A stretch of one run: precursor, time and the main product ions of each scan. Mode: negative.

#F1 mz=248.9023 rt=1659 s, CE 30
mzs: [248.9012,248.9429,248.9491,248.9734]
intensities: [1,1,1,100]

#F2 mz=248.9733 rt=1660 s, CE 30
mzs: [154.9730,248.9734]
intensities: [1,100]

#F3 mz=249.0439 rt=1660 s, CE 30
mzs: [154.9729,249.0457]
intensities: [95,100]

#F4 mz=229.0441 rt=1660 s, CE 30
mzs: [68.9945,112.9845,182.9880]
intensities: [24,100,9]

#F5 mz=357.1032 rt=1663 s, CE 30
mzs: [68.9944,112.9844,114.9351,225.1504,248.9735]
intensities: [23,100,13,3,12]

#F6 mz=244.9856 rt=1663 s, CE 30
mzs: [180.9888,225.1395]
intensities: [100,2]

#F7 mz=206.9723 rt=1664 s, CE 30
mzs: [118.9920,162.9821,206.9725]
intensities: [17,100,32]

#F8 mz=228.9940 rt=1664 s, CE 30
mzs: [68.9945,112.9845,182.9881]
intensities: [22,100,9]

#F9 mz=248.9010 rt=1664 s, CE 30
mzs: [248.9734,249.0041]
intensities: [100,1]

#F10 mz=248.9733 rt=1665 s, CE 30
mzs: [248.9733,249.0040]
intensities: [100,1]

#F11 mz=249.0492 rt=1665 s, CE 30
mzs: [248.9010,248.9424,248.9495,248.9733,249.0038]
intensities: [1,1,1,100,1]

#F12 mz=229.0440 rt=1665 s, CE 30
mzs: [68.9945,112.9845,182.9880]
intensities: [25,100,9]

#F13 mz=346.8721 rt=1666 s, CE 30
mzs: [55.0139,118.9395,128.0091,248.9733,257.9386,346.8717]
intensities: [2,2,4,100,3,9]

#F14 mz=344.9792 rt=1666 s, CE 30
mzs: [53.2495,53.9249,57.2347,60.6748,63.7980,73.3005,78.4751,79.0043,79.3070,80.4883,113.7743,163.4795,169.7229,222.6795,248.3396,267.3453,280.9831]
intensities: [12,12,13,12,12,11,13,12,14,13,12,13,15,41,12,12,100]

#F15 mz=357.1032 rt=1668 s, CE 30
mzs: [68.9945,112.9845,114.9351,225.1399,225.1504,248.9730]
intensities: [22,100,17,2,2,16]

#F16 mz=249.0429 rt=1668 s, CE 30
mzs: [248.9496,248.9733,249.0042,249.0467]
intensities: [1,100,1,1]

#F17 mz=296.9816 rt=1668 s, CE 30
mzs: [68.9944,112.9844]
intensities: [19,100]

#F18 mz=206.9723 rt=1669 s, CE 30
mzs: [118.9919,162.9821,206.9724]
intensities: [19,100,27]

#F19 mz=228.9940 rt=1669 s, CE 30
mzs: [68.9945,112.9845,182.9881]
intensities: [24,100,9]

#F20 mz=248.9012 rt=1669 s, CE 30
mzs: [112.9844]
intensities: [100]

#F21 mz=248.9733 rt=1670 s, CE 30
mzs: [248.9427,248.9734,249.0042,249.0444]
intensities: [1,100,1,1]

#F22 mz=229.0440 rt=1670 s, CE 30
mzs: [68.9945,112.9845,182.9881]
intensities: [25,100,9]

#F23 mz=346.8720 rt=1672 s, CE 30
mzs: [128.0091,248.9732,346.8722]
intensities: [3,100,5]

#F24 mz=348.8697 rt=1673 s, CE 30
mzs: [225.1487,248.9733,348.8691]
intensities: [3,100,7]

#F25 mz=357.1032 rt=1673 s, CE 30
mzs: [68.9945,112.9844,114.9352,248.9733]
intensities: [23,100,16,24]

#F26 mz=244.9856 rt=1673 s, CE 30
mzs: [180.9888]
intensities: [100]

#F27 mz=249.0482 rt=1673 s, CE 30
mzs: [248.9429,248.9733,249.0040,249.0456]
intensities: [1,100,1,1]

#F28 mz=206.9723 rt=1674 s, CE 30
mzs: [118.9919,162.9821,206.9724]
intensities: [18,100,26]

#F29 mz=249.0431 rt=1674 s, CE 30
mzs: [248.9430,248.9734,249.0042]
intensities: [1,100,1]

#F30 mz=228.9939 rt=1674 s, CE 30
mzs: [68.9945,112.9845,182.9881]
intensities: [25,100,9]

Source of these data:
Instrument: Thermo Q Exactive HF-X Orbitrap
Sample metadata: run type: pooled QC; method: reversed phase C30, polarity switching; sec fraction: QC Pool; chromatography: Reversed phase; Thermo Accucore C30 (150 x 2.1 mm, 2.6 µm); material: Blood (plasma); sample source: Plasma VLDL Fraction
Data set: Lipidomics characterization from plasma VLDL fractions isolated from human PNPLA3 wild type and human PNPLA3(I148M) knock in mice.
